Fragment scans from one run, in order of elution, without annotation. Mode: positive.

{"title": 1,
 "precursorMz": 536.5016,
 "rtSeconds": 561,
 "ms2": {"94.0325": 32, "250.2362": 83, "256.2484": 38, "262.2377": 999, "263.2413": 200, "280.2499": 168, "281.2530": 39, "282.2653": 51}}

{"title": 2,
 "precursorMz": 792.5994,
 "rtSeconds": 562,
 "ms2": {"789.4447": 9, "789.6083": 25, "790.4479": 6, "790.6042": 17, "792.5996": 999}}

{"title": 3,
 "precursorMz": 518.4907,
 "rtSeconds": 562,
 "ms2": {"250.2377": 84, "256.2470": 36, "262.2380": 999, "263.2409": 213, "280.2491": 187, "281.2524": 49}}

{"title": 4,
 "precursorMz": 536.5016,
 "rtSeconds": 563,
 "ms2": {"94.0325": 33, "250.2371": 85, "256.2487": 40, "262.2378": 999, "263.2413": 212, "280.2495": 179, "281.2531": 41, "518.4898": 30}}

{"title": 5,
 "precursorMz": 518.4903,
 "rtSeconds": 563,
 "ms2": {"94.0321": 33, "250.2362": 85, "256.2491": 41, "262.2374": 999, "263.2419": 224, "264.2507": 56, "280.2499": 203, "281.2519": 45}}

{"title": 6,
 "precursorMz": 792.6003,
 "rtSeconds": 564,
 "ms2": {"535.2689": 9, "612.5259": 6, "618.5084": 6, "626.5135": 7, "756.5337": 8, "757.0380": 8, "757.5316": 5, "789.4391": 16, "789.5305": 18, "789.6039": 23, "790.4440": 10, "790.5845": 19, "790.6315": 14, "792.6000": 999}}

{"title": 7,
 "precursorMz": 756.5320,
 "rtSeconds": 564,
 "ms2": {"115.0814": 11, "117.0625": 6, "173.1314": 23, "174.1344": 6, "214.1358": 6, "262.2368": 7, "710.5746": 9, "711.5782": 7, "753.5497": 15, "754.5631": 12, "756.5316": 999}}

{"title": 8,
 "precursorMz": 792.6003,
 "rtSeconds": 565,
 "ms2": {"482.3023": 5, "756.5305": 8, "757.0261": 7, "789.5930": 11, "790.6132": 13, "792.5998": 999}}

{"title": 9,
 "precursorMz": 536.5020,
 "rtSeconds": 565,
 "ms2": {"95.0517": 33, "121.0676": 34, "133.0759": 30, "135.0864": 37, "250.2379": 83, "256.2491": 80, "262.2383": 999, "263.2422": 207, "264.2512": 94, "266.2689": 94, "280.2503": 202, "282.2655": 104, "284.2795": 160, "285.2823": 32, "302.2895": 52, "502.4895": 38, "520.5064": 244, "521.5079": 61, "533.4481": 80, "533.5233": 60, "534.4583": 78, "534.5306": 58}}

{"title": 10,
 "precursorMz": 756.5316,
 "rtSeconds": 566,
 "ms2": {"115.0815": 12, "173.1314": 20, "214.1377": 8, "231.1767": 8, "262.2380": 6, "429.2755": 5, "710.5703": 12, "711.5778": 6, "753.5470": 24, "754.5574": 8, "754.5960": 10, "756.5320": 999}}

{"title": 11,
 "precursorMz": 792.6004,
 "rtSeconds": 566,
 "ms2": {"482.3050": 6, "756.5311": 6, "757.0383": 6, "789.5649": 7, "789.6049": 7, "790.6021": 8, "792.6003": 999}}

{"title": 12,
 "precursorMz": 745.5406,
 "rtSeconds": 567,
 "ms2": {"80.9966": 96, "115.0825": 341, "117.0619": 156, "134.0694": 191, "173.1313": 990, "174.1339": 148, "175.1103": 73, "185.1131": 157, "214.1381": 102, "231.1784": 341, "233.1584": 67, "255.1400": 67, "289.2245": 69, "311.2080": 75, "311.2488": 58, "347.2713": 79, "369.2556": 102, "371.2332": 70, "372.3203": 95, "387.2652": 72, "400.3146": 999, "401.3177": 292, "402.3201": 50, "427.2970": 53, "429.2795": 140, "430.2824": 52, "445.3072": 84, "485.3382": 76, "487.3224": 80, "543.3831": 68, "601.4315": 54, "742.0093": 207, "742.5143": 158, "742.5868": 108, "743.0140": 78, "743.5769": 262}}

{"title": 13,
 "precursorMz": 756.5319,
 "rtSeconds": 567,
 "ms2": {"115.0822": 11, "173.1310": 24, "185.1121": 6, "214.1363": 6, "231.1782": 6, "710.5710": 10, "711.5778": 6, "753.5891": 5, "754.5512": 8, "756.5314": 999}}

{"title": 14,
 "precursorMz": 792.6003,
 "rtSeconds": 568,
 "ms2": {"282.2650": 7, "626.5181": 6, "756.5344": 29, "757.0398": 27, "757.5304": 14, "758.0330": 6, "789.5251": 10, "789.6060": 16, "790.6001": 28, "792.6004": 999}}

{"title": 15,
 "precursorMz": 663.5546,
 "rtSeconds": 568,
 "ms2": {"592.5266": 8, "660.4978": 7, "660.5353": 10, "661.4980": 20, "663.5544": 999}}

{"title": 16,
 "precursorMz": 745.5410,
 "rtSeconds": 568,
 "ms2": {"80.9962": 105, "101.0630": 48, "115.0826": 370, "117.0625": 112, "173.1309": 999, "174.1360": 113, "175.1094": 54, "185.1128": 216, "214.1369": 127, "231.1777": 299, "232.1800": 44, "233.1576": 81, "243.1619": 58, "255.1397": 60, "289.2201": 48, "311.2049": 53, "313.1854": 40, "347.2703": 65, "348.2711": 36, "369.2506": 90, "371.2321": 94, "387.2584": 37, "400.3187": 40, "427.2960": 57, "429.2760": 162, "445.3117": 52, "485.3414": 46, "487.3221": 63, "503.3534": 51, "543.3881": 59, "545.3619": 44, "601.4280": 59, "742.0116": 113, "742.5121": 177, "743.0120": 37, "743.5843": 142}}

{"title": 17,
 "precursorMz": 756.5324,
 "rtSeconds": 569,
 "ms2": {"115.0823": 16, "173.1313": 21, "185.1131": 5, "214.1357": 5, "231.1776": 7, "264.2547": 11, "754.5613": 6, "756.5317": 999}}

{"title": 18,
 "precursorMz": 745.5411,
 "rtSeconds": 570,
 "ms2": {"80.9956": 92, "101.0652": 40, "115.0820": 533, "117.0613": 173, "173.1307": 999, "174.1332": 141, "175.1100": 107, "185.1135": 207, "214.1359": 239, "231.1773": 311, "232.1797": 46, "233.1577": 98, "243.1581": 41, "255.1422": 59, "289.2249": 126, "311.2059": 77, "347.2730": 55, "369.2573": 56, "371.2309": 145, "387.2644": 50, "427.2899": 45, "429.2753": 164, "445.3083": 57, "485.3381": 49, "487.3224": 56, "543.3832": 69, "545.3644": 78, "601.4235": 44, "619.4429": 44, "718.5261": 34, "741.8365": 53, "742.0121": 97, "742.5114": 129, "742.5914": 67, "743.4708": 41, "743.6027": 147}}

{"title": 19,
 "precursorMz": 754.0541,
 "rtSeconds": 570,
 "ms2": {"80.9968": 98, "115.0824": 548, "117.0607": 104, "173.1315": 999, "185.1128": 280, "214.1360": 329, "231.1791": 376, "233.1557": 95, "243.1573": 179, "264.2533": 602, "429.2755": 139, "556.5464": 97, "574.5577": 145, "710.5719": 165, "711.5789": 146, "736.6079": 111, "750.6062": 102, "751.5394": 332, "752.5436": 208, "754.0550": 127}}

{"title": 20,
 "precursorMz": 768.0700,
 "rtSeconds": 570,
 "ms2": {"115.0825": 214, "117.0601": 132, "134.0677": 118, "173.1319": 494, "174.1335": 78, "214.1384": 133, "231.1780": 185, "233.1557": 97, "233.2068": 74, "243.1615": 110, "250.2340": 83, "262.2365": 999, "263.2387": 168, "280.2521": 128, "305.2357": 98, "426.3284": 362, "427.3364": 115, "486.3401": 92, "560.5370": 81, "572.5404": 540, "573.5475": 175, "590.5511": 461, "591.5529": 154, "602.5129": 293, "603.5145": 156, "723.5680": 74, "724.5768": 91, "725.5892": 84, "752.6108": 198, "764.5208": 303, "764.5876": 225, "765.0209": 255, "765.5203": 272, "765.5989": 370, "766.5569": 204, "768.0607": 213}}

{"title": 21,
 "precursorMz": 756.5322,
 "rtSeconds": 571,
 "ms2": {"115.0822": 10, "173.1317": 22, "214.1369": 6, "231.1778": 6, "710.5693": 7, "753.5599": 8, "754.5619": 10, "756.5316": 999}}

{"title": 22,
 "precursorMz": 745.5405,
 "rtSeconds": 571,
 "ms2": {"80.9965": 127, "101.0658": 43, "115.0463": 38, "115.0822": 378, "116.0840": 49, "117.0616": 158, "173.1308": 999, "174.1338": 155, "175.1102": 45, "185.1128": 165, "214.1359": 112, "231.1780": 308, "232.1809": 50, "233.1575": 83, "289.2215": 56, "311.2058": 69, "313.1877": 41, "347.2721": 45, "369.2553": 83, "371.2301": 150, "372.2367": 38, "387.2676": 55, "400.3141": 32, "427.2980": 81, "429.2754": 175, "485.3388": 71, "487.3159": 61, "488.3248": 33, "543.3824": 60, "545.3751": 43, "601.4260": 43, "742.0063": 69, "742.5221": 68, "742.5933": 127, "743.4638": 41, "743.6043": 219}}

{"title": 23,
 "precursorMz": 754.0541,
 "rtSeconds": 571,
 "ms2": {"115.0827": 452, "173.1308": 999, "174.1332": 113, "175.1099": 102, "185.1145": 245, "214.1371": 277, "231.1769": 224, "243.1607": 183, "262.2379": 215, "272.1828": 130, "289.2240": 89, "429.2794": 136, "574.5552": 122, "710.5699": 564, "711.5731": 303, "736.6084": 130, "750.5748": 184, "751.5599": 323, "754.0504": 126}}

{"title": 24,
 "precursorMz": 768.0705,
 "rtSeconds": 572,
 "ms2": {"80.9965": 195, "109.0697": 140, "115.0829": 404, "117.0616": 228, "173.1313": 796, "185.1107": 330, "214.1364": 195, "231.1785": 572, "239.2203": 149, "243.1611": 257, "262.2390": 999, "263.2447": 150, "264.2573": 160, "272.1824": 299, "283.2468": 144, "305.2367": 157, "311.2060": 149, "328.3132": 213, "426.2775": 375, "426.3324": 207, "429.2720": 177, "444.2985": 150, "572.5385": 409, "574.5483": 197, "590.5511": 520, "591.5583": 243, "592.5553": 140, "602.5185": 286, "725.5678": 215, "752.6041": 214, "764.5236": 708, "764.5991": 577, "765.0198": 424, "765.5497": 748, "765.5998": 891, "766.0211": 213}}

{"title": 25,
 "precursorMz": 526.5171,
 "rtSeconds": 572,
 "ms2": {"81.0354": 31, "95.0540": 64, "240.2522": 44, "242.2317": 404, "243.2340": 74, "252.2552": 79, "254.2682": 61, "256.2468": 135, "266.2696": 414, "267.2729": 96, "270.2649": 161, "284.2810": 701, "285.2845": 164, "298.2976": 40, "302.2939": 86, "490.4942": 120, "491.4948": 32, "508.5059": 999, "509.5088": 484, "510.5155": 50, "523.4313": 44, "524.4335": 30, "526.5140": 32}}

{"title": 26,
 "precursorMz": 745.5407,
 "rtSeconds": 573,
 "ms2": {"80.9952": 152, "101.0644": 110, "115.0823": 372, "117.0629": 213, "173.1308": 999, "174.1338": 189, "185.1133": 203, "214.1345": 109, "231.1789": 319, "233.1548": 140, "243.1599": 77, "289.2262": 68, "369.2516": 125, "371.2320": 135, "387.2653": 140, "400.3152": 70, "427.2978": 84, "429.2774": 92, "430.2777": 78, "485.3388": 78, "487.3225": 120, "503.3454": 86, "543.3806": 84, "545.3730": 70, "601.4263": 78, "659.4708": 74, "675.4768": 65, "699.5078": 85, "715.5028": 74, "717.5101": 79, "735.5262": 65, "741.8421": 245, "742.5385": 183, "742.5983": 257, "743.5968": 456, "745.5367": 201}}

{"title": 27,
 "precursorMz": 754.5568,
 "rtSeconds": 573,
 "ms2": {"115.0826": 244, "117.0621": 66, "173.1311": 592, "174.1359": 113, "185.1147": 102, "214.1353": 143, "231.1784": 147, "262.2372": 445, "263.2406": 151, "265.2374": 67, "280.2517": 79, "289.2229": 84, "371.2329": 96, "394.3246": 263, "440.3322": 77, "500.3962": 86, "556.5370": 134, "574.5553": 248, "622.5366": 65, "651.5267": 70, "710.5696": 246, "711.5778": 113, "736.6072": 197, "737.6093": 75, "751.5727": 341, "752.5994": 367, "754.5560": 999}}

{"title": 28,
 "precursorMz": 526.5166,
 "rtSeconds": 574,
 "ms2": {"81.0354": 39, "95.0536": 70, "109.0709": 56, "123.0887": 35, "242.2315": 495, "243.2351": 93, "252.2533": 77, "254.2680": 70, "256.2475": 106, "266.2698": 500, "267.2724": 89, "270.2650": 142, "284.2812": 787, "285.2839": 166, "298.3000": 35, "302.2931": 89, "490.4942": 102, "491.4980": 46, "508.5056": 999, "509.5086": 459, "510.5143": 74, "523.4337": 42, "524.4379": 47}}

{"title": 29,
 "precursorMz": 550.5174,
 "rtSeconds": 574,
 "ms2": {"135.0889": 30, "250.2350": 70, "256.2469": 63, "262.2379": 999, "263.2416": 200, "264.2501": 47, "270.2661": 42, "276.2549": 450, "277.2578": 79, "280.2490": 187, "281.2503": 36, "294.2652": 83, "310.2970": 31, "514.4938": 36, "532.5057": 73, "534.5227": 76, "548.5009": 61}}

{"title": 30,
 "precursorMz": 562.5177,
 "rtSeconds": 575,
 "ms2": {"95.0533": 60, "109.0693": 62, "117.0407": 44, "121.0617": 32, "123.0867": 39, "131.0575": 52, "133.0732": 38, "135.0877": 31, "145.0745": 31, "159.0920": 105, "243.1939": 166, "248.2209": 38, "250.2348": 50, "256.2459": 34, "260.2221": 999, "261.2258": 161, "262.2361": 406, "263.2400": 68, "278.2342": 181, "279.2371": 52, "280.2457": 48, "282.2714": 41, "284.2811": 237, "285.2836": 47, "288.2570": 60, "306.2670": 36, "380.3433": 44, "526.4972": 33, "544.5080": 108, "545.5082": 52, "546.5168": 40, "559.3875": 34, "559.5151": 56, "560.3877": 34, "560.4608": 41, "560.4958": 67}}

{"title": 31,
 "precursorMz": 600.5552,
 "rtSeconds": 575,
 "ms2": {"95.0542": 37, "97.0696": 53, "123.0903": 37, "252.2502": 63, "264.2544": 609, "265.2422": 140, "268.2491": 55, "270.2689": 60, "282.2651": 999, "283.2688": 161, "284.2734": 36, "300.2783": 519, "301.2799": 103, "310.2990": 47, "318.2901": 76, "328.3081": 37, "418.4377": 36, "460.4469": 63, "461.4509": 92, "539.4307": 34, "546.5259": 54, "547.5297": 45, "556.4809": 33, "562.5524": 40, "564.5298": 193, "565.5364": 74, "579.5587": 34, "582.5439": 589, "583.4781": 39, "583.5477": 215, "584.5454": 51, "597.4109": 57, "597.4869": 137, "598.3843": 39, "598.5058": 119, "600.5552": 98}}

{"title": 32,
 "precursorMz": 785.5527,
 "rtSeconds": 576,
 "ms2": {"115.0825": 19, "173.1308": 23, "185.1119": 6, "214.1371": 6, "231.1763": 6, "276.2564": 8, "371.2299": 6, "429.2809": 6, "604.5695": 5, "738.5862": 6, "782.6252": 13, "783.0812": 6, "783.5998": 36, "785.5521": 999}}

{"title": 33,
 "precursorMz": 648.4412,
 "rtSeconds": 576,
 "ms2": {"117.0615": 8, "157.0783": 10, "175.1098": 11, "186.1013": 10, "233.1596": 15, "313.1887": 8, "332.2470": 22, "362.2948": 7, "380.2381": 12, "389.2435": 12, "390.2903": 19, "409.2547": 19, "438.2808": 13, "447.2806": 7, "496.3219": 15, "525.3492": 8, "563.3812": 8, "578.5092": 120, "579.5154": 51, "580.5128": 8, "584.4977": 13, "621.4211": 8, "631.4895": 11, "645.4650": 35, "645.5519": 33, "646.5391": 211, "648.4407": 999}}

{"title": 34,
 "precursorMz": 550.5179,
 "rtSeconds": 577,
 "ms2": {"95.0512": 75, "105.0373": 37, "107.0527": 56, "114.0627": 41, "121.0721": 49, "147.0901": 48, "233.2121": 37, "242.2311": 38, "250.2346": 99, "254.2339": 43, "256.2470": 63, "262.2376": 999, "263.2393": 211, "264.2554": 86, "270.2656": 135, "276.2529": 261, "277.2576": 58, "278.2724": 70, "280.2503": 264, "282.2626": 70, "290.2708": 57, "292.2867": 97, "294.2686": 78, "298.2989": 53, "308.2840": 37, "310.2951": 119, "470.4272": 138, "509.3752": 41, "516.5160": 42, "532.5112": 45, "534.5226": 556, "535.5225": 150, "536.5253": 55, "547.4037": 37, "548.4358": 46, "548.4924": 93}}

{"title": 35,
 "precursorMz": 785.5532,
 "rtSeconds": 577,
 "ms2": {"115.0812": 12, "173.1303": 27, "214.1372": 9, "231.1765": 6, "276.2556": 10, "586.5496": 9, "604.5673": 6, "766.6188": 5, "782.6238": 17, "783.0801": 5, "783.5954": 20, "785.5534": 999}}

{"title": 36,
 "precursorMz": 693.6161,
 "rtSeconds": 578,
 "ms2": {"97.0435": 46, "128.0792": 160, "239.2212": 97, "265.2358": 40, "268.2490": 71, "295.2618": 119, "296.2466": 294, "297.2487": 55, "300.2770": 127, "301.2800": 31, "322.2639": 46, "339.2900": 71, "357.3026": 68, "379.3239": 30, "394.3233": 93, "397.3354": 999, "398.3385": 286, "399.3372": 39, "437.3693": 68, "455.3797": 47, "577.5285": 38, "595.5411": 31, "635.5726": 34, "649.5036": 31, "651.5234": 45, "690.5364": 55, "690.6417": 35, "691.5547": 62}}

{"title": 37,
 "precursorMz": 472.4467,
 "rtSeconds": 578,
 "ms2": {"91.0172": 40, "93.0369": 58, "95.0538": 152, "97.0667": 45, "107.0556": 120, "109.0725": 121, "119.0542": 56, "121.0722": 215, "122.0749": 54, "123.0871": 93, "131.0581": 58, "133.0734": 99, "135.0887": 273, "137.1045": 70, "147.0934": 64, "149.1069": 200, "161.1105": 106, "163.1250": 205, "175.1261": 71, "177.1392": 120, "189.1401": 44, "190.1501": 39, "193.1732": 61, "203.1584": 40, "217.1802": 53, "247.1897": 43, "427.3905": 43, "435.3986": 40, "437.4090": 46, "452.4230": 79, "455.4189": 253, "456.4205": 110, "469.4285": 49, "470.3486": 41, "470.4297": 999, "472.4418": 139}}

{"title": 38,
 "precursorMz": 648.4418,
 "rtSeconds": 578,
 "ms2": {"117.0605": 12, "186.1022": 10, "233.1538": 8, "313.1864": 19, "352.2243": 7, "380.2361": 16, "409.2633": 10, "429.2750": 8, "438.2836": 12, "447.2851": 12, "505.3363": 18, "545.3691": 9, "563.3752": 9, "578.5131": 20, "579.5139": 10, "592.5257": 9, "601.4566": 8, "621.4218": 7, "629.5573": 7, "631.4860": 8, "633.5194": 9, "645.4780": 46, "645.5582": 50, "646.4818": 29, "646.5367": 91, "648.4417": 999}}

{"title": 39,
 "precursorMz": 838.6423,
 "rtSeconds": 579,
 "ms2": {"264.2555": 6, "835.6170": 18, "836.0828": 5, "836.6152": 19, "838.6428": 999}}

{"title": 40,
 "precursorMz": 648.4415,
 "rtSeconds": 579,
 "ms2": {"117.0623": 7, "157.1019": 8, "215.1297": 10, "278.2279": 9, "313.1877": 9, "320.2421": 11, "380.2428": 11, "389.2435": 14, "390.2891": 7, "409.2635": 14, "438.2841": 8, "447.2892": 11, "448.3312": 10, "467.3068": 9, "496.3201": 13, "505.3356": 15, "525.8401": 8, "563.3761": 12, "603.5052": 7, "617.4608": 9, "621.4111": 8, "633.5004": 9, "645.5007": 43, "645.5491": 67, "646.4754": 24, "646.5430": 92, "648.4411": 999}}

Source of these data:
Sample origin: Rivulariaceae (cyanobacteria)
Instrument: maXis
Method: C18 reversed phase LC-MS/MS, maXis Q-TOF, ESI
Study: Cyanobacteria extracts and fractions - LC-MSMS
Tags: Rivulariaceae, Cyanobacteria
